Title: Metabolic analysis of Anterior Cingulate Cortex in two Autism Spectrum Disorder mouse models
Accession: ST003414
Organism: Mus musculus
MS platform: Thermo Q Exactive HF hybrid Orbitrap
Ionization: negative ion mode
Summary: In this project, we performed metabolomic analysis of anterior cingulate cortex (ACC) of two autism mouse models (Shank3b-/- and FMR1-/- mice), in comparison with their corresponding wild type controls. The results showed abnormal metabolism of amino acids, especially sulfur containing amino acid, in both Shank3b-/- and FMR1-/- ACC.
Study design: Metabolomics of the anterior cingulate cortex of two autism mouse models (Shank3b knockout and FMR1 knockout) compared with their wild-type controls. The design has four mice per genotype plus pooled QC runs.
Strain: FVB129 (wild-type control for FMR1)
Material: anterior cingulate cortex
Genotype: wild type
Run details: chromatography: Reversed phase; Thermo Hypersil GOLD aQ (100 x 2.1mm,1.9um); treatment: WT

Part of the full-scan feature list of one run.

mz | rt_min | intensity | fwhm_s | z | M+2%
249.150 | 13.14 | 1.3e5 | 4 | - | -
195.140 | 13.14 | 1.1e5 | 4 | - | -
285.208 | 13.15 | 5.8e5 | 5 | - | -
311.133 | 13.15 | 3.0e5 | 4 | 1 | -
314.079 | 13.15 | 2.5e5 | 5 | - | -
315.076 | 13.15 | 1.6e5 | 4 | - | -
298.047 | 13.15 | 1.1e5 | 4 | - | -
286.043 | 13.15 | 1.1e5 | 93 | - | -
297.048 | 13.16 | 5.1e5 | 4 | - | -
290.031 | 13.16 | 1.2e5 | 92 | - | -
355.196 | 13.19 | 3.6e5 | 14 | - | -
197.023 | 13.19 | 2.3e5 | 122 | - | -
115.916 | 13.19 | 1.3e5 | 4 | - | -
215.166 | 13.19 | 1.0e5 | 12 | - | -
287.223 | 13.20 | 1.5e5 | 4 | - | -
243.197 | 13.20 | 7.0e5 | 3 | 1 | -
309.208 | 13.20 | 1.8e5 | 4 | - | -
349.170 | 13.20 | 1.0e5 | 4 | - | -
385.316 | 13.21 | 1.7e5 | 6 | - | -
279.046 | 13.21 | 1.3e5 | 91 | - | -
175.063 | 13.21 | 1.0e5 | 100 | - | -
223.019 | 13.21 | 2.4e5 | 116 | - | -
238.038 | 13.21 | 1.7e5 | 128 | - | -
116.907 | 13.21 | 1.4e5 | 2 | - | -
115.944 | 13.22 | 2.7e5 | 5 | - | -
115.900 | 13.22 | 2.4e5 | 2 | - | -
244.028 | 13.22 | 1.1e5 | 108 | - | -
384.313 | 13.23 | 7.2e5 | 6 | - | -
116.951 | 13.23 | 1.5e5 | 5 | - | -
197.155 | 13.23 | 7.0e5 | 5 | 1 | -
151.020 | 13.25 | 2.6e5 | 233 | - | -
177.017 | 13.25 | 2.2e5 | 228 | - | -
263.166 | 13.25 | 1.1e5 | 3 | - | -
448.308 | 13.25 | 1.1e5 | 3 | - | -
321.058 | 13.26 | 2.0e5 | 110 | - | -
257.213 | 13.26 | 1.3e5 | 4 | - | -
332.042 | 13.27 | 2.0e5 | 106 | - | -
447.065 | 13.27 | 1.4e5 | 3 | - | -
116.931 | 13.27 | 1.3e5 | 7 | - | -
381.080 | 13.27 | 1.3e5 | 13 | - | -
303.182 | 13.27 | 1.1e5 | 23 | - | -
255.197 | 13.28 | 3.8e5 | 4 | 1 | -
189.079 | 13.28 | 1.1e5 | 74 | - | -
307.159 | 13.28 | 1.1e5 | 3 | - | -
345.150 | 13.28 | 5.9e5 | 3 | 1 | -
325.169 | 13.28 | 1.3e5 | 4 | - | -
381.342 | 13.28 | 1.0e5 | 3 | - | -
144.033 | 13.29 | 2.2e5 | 209 | - | -
277.181 | 13.29 | 1.3e5 | 4 | - | -
259.049 | 13.29 | 1.4e5 | 150 | - | -
372.276 | 13.30 | 3.5e5 | 5 | 1 | -
263.133 | 13.30 | 1.5e5 | 5 | - | -
538.259 | 13.30 | 1.5e5 | 6 | 1 | -
374.292 | 13.31 | 3.1e5 | 4 | 1 | -
222.023 | 13.31 | 2.7e5 | 130 | - | -
115.900 | 13.31 | 1.9e5 | 3 | - | -
312.255 | 13.31 | 1.7e5 | 5 | - | -
314.271 | 13.32 | 9.8e4 | 4 | - | -
229.181 | 13.32 | 2.8e5 | 3 | - | -
352.250 | 13.32 | 2.7e5 | 7 | 1 | -
115.923 | 13.32 | 2.2e5 | 8 | - | -
335.192 | 13.32 | 1.9e5 | 5 | - | -
325.239 | 13.32 | 1.4e5 | 6 | - | -
159.045 | 13.32 | 1.1e5 | 76 | - | -
307.042 | 13.33 | 1.1e6 | 116 | - | -
292.229 | 13.33 | 5.1e5 | 15 | - | -
145.030 | 13.33 | 3.1e5 | 216 | - | -
289.032 | 13.33 | 1.8e5 | 114 | - | -
247.171 | 13.33 | 1.4e5 | 6 | - | -
318.069 | 13.33 | 1.1e5 | 95 | - | -
296.224 | 13.34 | 2.5e5 | 14 | - | -
287.039 | 13.34 | 2.2e5 | 145 | - | -
279.197 | 13.34 | 1.2e5 | 7 | - | -
381.344 | 13.35 | 1.7e5 | 15 | - | -
381.075 | 13.35 | 1.1e5 | 3 | - | -
386.329 | 13.35 | 3.5e5 | 6 | - | -
297.208 | 13.35 | 1.3e5 | 23 | - | -
285.208 | 13.36 | 1.1e6 | 4 | 1 | -
319.229 | 13.36 | 5.4e5 | 4 | - | -
278.050 | 13.36 | 1.9e5 | 112 | - | -
350.053 | 13.36 | 1.7e5 | 100 | - | -
260.046 | 13.37 | 6.8e5 | 187 | - | -
516.274 | 13.37 | 1.6e5 | 4 | - | -
415.261 | 13.37 | 1.6e5 | 4 | - | -
256.193 | 13.37 | 1.2e5 | 3 | - | -
351.050 | 13.37 | 1.0e5 | 56 | - | -
304.053 | 13.37 | 5.3e5 | 119 | - | -
130.018 | 13.37 | 4.9e5 | 235 | - | -
540.274 | 13.37 | 3.4e5 | 10 | 1 | -
381.081 | 13.37 | 1.6e5 | 3 | - | -
116.906 | 13.37 | 1.6e5 | 15 | - | -
341.180 | 13.37 | 1.6e5 | 3 | - | -
115.916 | 13.37 | 1.4e5 | 16 | - | -
369.195 | 13.37 | 1.1e5 | 4 | - | -
283.138 | 13.38 | 2.2e5 | 8 | - | -
287.223 | 13.39 | 1.1e6 | 4 | 1 | -
341.213 | 13.39 | 1.0e6 | 4 | 1 | -
351.186 | 13.39 | 1.3e5 | 4 | - | -
395.154 | 13.39 | 1.0e5 | 4 | - | -
335.223 | 13.40 | 7.2e5 | 5 | 1 | -
